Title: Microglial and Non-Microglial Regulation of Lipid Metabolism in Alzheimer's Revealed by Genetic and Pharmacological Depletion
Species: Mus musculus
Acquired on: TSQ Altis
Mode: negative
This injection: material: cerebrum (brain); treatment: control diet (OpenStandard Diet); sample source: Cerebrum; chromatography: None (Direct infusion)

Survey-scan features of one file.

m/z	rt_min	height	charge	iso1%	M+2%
811.6	0.33	9.1e4	-	-	-
603.8	0.33	8.9e4	-	-	-
718.4	0.33	8.8e4	-	-	-
749.5	0.33	8.8e4	-	-	-
810.4	0.33	8.7e4	-	-	-
887.5	0.33	8.2e4	-	-	-
614.9	0.33	7.9e4	-	-	-
623.7	0.33	7.8e4	-	-	-
733.1	0.33	7.8e4	-	-	-
647.8	0.33	7.5e4	-	-	-
806.4	0.33	7.1e4	-	-	-
675.6	0.33	7.0e4	-	-	-
699.9	0.33	6.7e4	-	-	-
752.3	0.33	6.7e4	-	-	-
815.0	0.33	6.7e4	-	-	-
653.5	0.33	6.5e4	-	-	-
851.2	0.33	6.5e4	-	-	-
898.6	0.33	6.3e4	-	-	-
731.4	0.33	6.0e4	-	-	-
783.3	0.33	5.6e4	-	-	-
677.3	0.33	5.6e4	-	-	-
801.5	0.33	5.2e4	-	-	-
824.0	0.33	5.0e4	-	-	-
932.8	0.33	4.9e4	-	-	-
965.0	0.33	4.8e4	-	-	-
938.5	0.33	4.5e4	-	-	-
975.8	0.33	4.3e4	-	-	-
934.6	0.33	4.1e4	-	-	-
977.4	0.33	3.9e4	-	-	-
960.4	0.33	3.8e4	-	-	-
600.6	0.35	1.2e5	-	-	-
833.5	0.35	9.8e4	-	-	-
762.1	0.35	9.2e4	-	-	-
818.5	0.35	8.6e4	1	71	-
745.5	0.35	8.2e4	-	-	-
661.8	0.35	8.1e4	-	-	-
604.2	0.35	7.5e4	-	-	-
648.4	0.35	6.9e4	-	-	-
696.8	0.35	6.8e4	-	-	-
723.4	0.35	6.7e4	-	-	-
606.7	0.35	6.7e4	-	-	-
663.4	0.35	6.6e4	-	-	-
644.5	0.35	6.6e4	-	-	-
642.6	0.35	6.4e4	-	-	-
972.8	0.35	5.9e4	-	-	-
844.2	0.35	5.7e4	-	-	-
917.0	0.35	5.4e4	-	-	-
990.6	0.35	4.7e4	-	-	-
962.2	0.35	4.5e4	-	-	-
954.5	0.35	3.5e4	-	-	-
840.6	0.36	1.1e5	-	-	-
602.9	0.36	9.7e4	-	-	-
601.1	0.36	8.0e4	-	-	-
716.8	0.36	7.8e4	-	-	-
625.7	0.36	7.4e4	-	-	-
747.7	0.36	7.4e4	-	-	-
632.0	0.36	7.3e4	-	-	-
775.7	0.36	7.3e4	-	-	-
622.8	0.36	7.3e4	-	-	-
813.9	0.36	7.0e4	-	-	-
705.0	0.36	6.9e4	-	-	-
699.6	0.36	6.9e4	-	-	-
884.9	0.36	6.8e4	-	-	-
876.3	0.36	6.6e4	-	-	-
864.9	0.36	6.5e4	1	56	-
929.7	0.36	6.4e4	-	-	-
743.5	0.36	6.3e4	-	-	-
782.1	0.36	6.2e4	-	-	-
629.4	0.36	6.2e4	-	-	-
826.1	0.36	5.9e4	-	-	-
849.7	0.36	5.7e4	-	-	-
671.5	0.36	5.6e4	-	-	-
874.2	0.36	5.2e4	1	55	-
998.6	0.36	5.1e4	-	-	-
860.1	0.36	5.0e4	-	-	-
995.1	0.36	3.1e4	-	-	-
684.8	0.37	1.2e5	-	-	-
726.4	0.37	1.2e5	-	-	-
601.8	0.37	1.2e5	-	-	-
664.9	0.37	8.9e4	-	-	-
774.0	0.37	8.2e4	-	-	-
674.8	0.37	7.0e4	-	-	-
832.7	0.37	6.6e4	-	-	-
751.1	0.37	6.4e4	-	-	-
713.6	0.37	6.4e4	-	-	-
757.7	0.37	6.1e4	-	-	-
621.1	0.37	5.5e4	-	-	-
900.6	0.37	4.9e4	-	-	-
704.2	0.37	4.8e4	-	-	-
998.2	0.37	4.6e4	-	-	-
853.0	0.37	4.4e4	-	-	-
893.3	0.37	4.4e4	-	-	-
871.1	0.37	4.3e4	-	-	-
682.9	0.39	1.1e5	-	-	-
629.9	0.39	9.8e4	-	-	-
787.0	0.39	9.4e4	-	-	-
878.6	0.39	7.6e4	-	-	-
712.2	0.39	6.8e4	-	-	-
715.9	0.39	6.3e4	-	-	-
668.1	0.39	6.1e4	-	-	-
721.6	0.39	6.1e4	-	-	-
987.8	0.39	5.7e4	-	-	-
825.2	0.39	5.1e4	-	-	-
603.3	0.39	5.1e4	-	-	-
995.3	0.39	4.9e4	-	-	-
800.0	0.39	4.9e4	-	-	-
956.5	0.39	4.4e4	-	-	-
980.6	0.39	4.2e4	-	-	-
910.6	0.39	4.2e4	-	-	-
915.2	0.39	4.1e4	-	-	-
935.0	0.39	3.6e4	-	-	-
862.8	0.40	9.4e4	-	-	-
675.3	0.40	7.5e4	-	-	-
613.7	0.40	7.5e4	-	-	-
748.2	0.40	7.2e4	-	-	-
624.8	0.40	6.8e4	-	-	-
827.1	0.40	5.8e4	-	-	-
942.0	0.40	5.4e4	-	-	-
981.3	0.40	5.4e4	1	46	-
895.1	0.40	4.6e4	-	-	-
971.9	0.40	4.4e4	-	-	-
940.4	0.40	4.2e4	-	-	-
678.5	0.41	2.6e5	-	-	-
836.7	0.41	9.1e4	-	-	-
797.2	0.41	8.7e4	-	-	-
657.0	0.41	8.4e4	-	-	-
842.6	0.41	7.8e4	1	65	-
610.8	0.41	7.7e4	-	-	-
761.8	0.41	7.7e4	-	-	-
689.9	0.41	6.6e4	-	-	-
829.0	0.41	5.6e4	-	-	-
800.9	0.41	5.4e4	-	-	-
912.4	0.41	4.5e4	-	-	-
904.3	0.41	4.3e4	-	-	-
803.4	0.41	4.1e4	-	-	-
983.9	0.41	3.7e4	-	-	-
618.7	0.43	9.0e4	1	60	-
616.9	0.43	8.9e4	-	-	-
648.0	0.43	8.9e4	-	-	-
649.0	0.43	8.3e4	-	-	-
684.3	0.43	8.3e4	-	-	-
840.9	0.43	7.6e4	-	-	-
802.8	0.43	6.9e4	-	-	-
765.9	0.43	6.5e4	-	-	-
687.9	0.43	6.3e4	-	-	-
800.5	0.43	6.0e4	-	-	-
691.3	0.43	5.9e4	-	-	-
905.1	0.43	5.8e4	-	-	-
837.3	0.43	5.8e4	1	42	-
649.9	0.43	5.8e4	-	-	-
948.6	0.43	5.6e4	-	-	-
647.2	0.43	5.4e4	-	-	-
877.6	0.43	5.0e4	-	-	-
950.0	0.43	4.3e4	-	-	-
733.7	0.44	8.9e4	-	-	-
697.8	0.44	8.1e4	-	-	-
693.7	0.44	7.8e4	-	-	-
701.7	0.44	7.1e4	-	-	-
700.7	0.44	6.9e4	-	-	-
660.3	0.44	6.6e4	-	-	-
663.9	0.44	6.5e4	-	-	-
695.3	0.44	6.5e4	-	-	-
735.5	0.44	6.3e4	-	-	-
881.2	0.44	5.7e4	-	-	-
847.4	0.44	5.6e4	-	-	-
623.2	0.44	5.4e4	-	-	-
990.5	0.44	5.0e4	-	-	-
807.1	0.44	4.7e4	-	-	-
985.1	0.44	4.6e4	-	-	-
922.7	0.44	4.4e4	1	87	-
731.2	0.44	4.4e4	-	-	-
764.1	0.44	4.4e4	-	-	-
885.5	0.45	1.5e5	-	-	-
737.0	0.45	8.9e4	-	-	-
888.9	0.45	7.5e4	1	82	-
622.0	0.45	7.4e4	-	-	-
734.9	0.45	7.3e4	-	-	-
659.8	0.45	7.1e4	-	-	-
808.2	0.45	6.9e4	-	-	-
808.7	0.45	6.6e4	-	-	-
625.1	0.45	6.6e4	-	-	-
666.0	0.45	6.0e4	-	-	-
884.5	0.45	5.9e4	-	-	-
920.6	0.45	5.5e4	-	-	-
915.6	0.45	4.8e4	-	-	-
769.9	0.45	4.7e4	-	-	-
730.5	0.45	4.5e4	-	-	-
953.5	0.45	4.4e4	-	-	-
989.7	0.45	4.3e4	-	-	-
921.3	0.45	4.1e4	-	-	-
993.7	0.45	3.8e4	-	-	-
927.1	0.45	3.3e4	1	63	-
744.1	0.47	7.9e4	-	-	-
707.6	0.47	7.9e4	-	-	-
812.7	0.47	7.7e4	-	-	-
818.5	0.47	7.4e4	-	-	-
890.7	0.47	6.0e4	-	-	-
894.5	0.47	5.9e4	-	-	-
703.5	0.47	5.8e4	-	-	-
854.5	0.47	5.8e4	1	57	-
